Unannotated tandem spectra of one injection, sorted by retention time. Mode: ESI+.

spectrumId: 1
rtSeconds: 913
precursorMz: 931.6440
mz: [931.6319, 851.7233, 836.6932, 823.5574, 817.8032, 807.7584, 771.4155, 742.6852, 613.3875, 370.3156]
i: [999, 48, 48, 57, 53, 45, 48, 62, 50, 45]

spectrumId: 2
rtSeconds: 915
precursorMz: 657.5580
mz: [657.5498, 642.7634, 640.6058, 616.5762, 616.0057, 570.5518, 421.2480, 416.2623, 292.1409, 89.0602]
i: [999, 365, 350, 524, 540, 397, 699, 540, 318, 334]

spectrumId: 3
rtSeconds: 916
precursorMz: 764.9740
mz: [724.5842, 706.6414, 697.5666, 611.4407, 561.3405, 519.6872, 505.3508, 442.1928, 233.1934]
i: [710, 473, 736, 999, 946, 552, 789, 867, 526]

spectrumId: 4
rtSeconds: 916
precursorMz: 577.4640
mz: [561.4050, 400.9878, 369.2928, 331.1881, 324.1660, 301.0943, 282.0070, 123.1179]
i: [580, 677, 999, 967, 677, 838, 967, 612]

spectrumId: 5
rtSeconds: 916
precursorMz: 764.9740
mz: [684.6055, 669.6240, 502.3107, 464.9515, 378.3733, 293.8957, 273.1766, 175.1424, 173.1218, 141.0512]
i: [999, 654, 861, 689, 689, 724, 999, 689, 689, 689]

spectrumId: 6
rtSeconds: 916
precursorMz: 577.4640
mz: [577.4700, 517.3322, 459.1345, 439.8107, 439.3547, 349.9798, 278.2066, 265.2614, 175.0352, 151.0758]
i: [999, 74, 74, 74, 58, 64, 74, 114, 80, 55]

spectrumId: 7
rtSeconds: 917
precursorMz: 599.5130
mz: [571.3671, 480.3472, 442.7985, 371.2280, 343.1822, 290.2523, 268.9877, 213.9788, 175.9530, 89.0660]
i: [999, 685, 685, 628, 600, 771, 571, 685, 856, 771]

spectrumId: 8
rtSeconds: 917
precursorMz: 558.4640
mz: [513.2827, 485.3687, 476.2314, 431.2782, 412.6544, 177.1635, 177.0187]
i: [799, 999, 719, 760, 960, 799, 840]

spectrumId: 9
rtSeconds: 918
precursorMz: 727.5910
mz: [687.4510, 643.6248, 626.5704, 480.3867, 473.3098, 452.2764, 406.3091, 262.1830, 163.1545, 124.1248]
i: [999, 749, 550, 599, 599, 699, 550, 824, 624, 650]

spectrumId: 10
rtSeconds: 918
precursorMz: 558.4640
mz: [517.4922, 476.2103, 346.9434, 314.2523, 308.8872, 216.9862, 200.9731, 162.0564, 121.0990, 107.9678]
i: [999, 419, 400, 510, 419, 364, 346, 437, 364, 437]

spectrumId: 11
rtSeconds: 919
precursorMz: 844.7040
mz: [817.4782, 771.5890, 756.6416, 743.6545, 724.2153, 704.4785, 687.4705, 579.1338, 348.1773, 178.1062]
i: [235, 206, 323, 196, 255, 519, 255, 235, 196, 999]

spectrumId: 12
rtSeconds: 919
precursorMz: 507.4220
mz: [383.2168, 371.2074, 371.1695, 360.7116, 358.9976, 309.9945, 214.9856, 202.1179, 161.1414, 103.0133]
i: [611, 333, 426, 388, 481, 611, 333, 407, 999, 333]

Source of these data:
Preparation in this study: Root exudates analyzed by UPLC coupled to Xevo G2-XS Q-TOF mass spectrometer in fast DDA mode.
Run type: pooled QC
Title: CoverCrop RootExudates LCMS/MS DDA
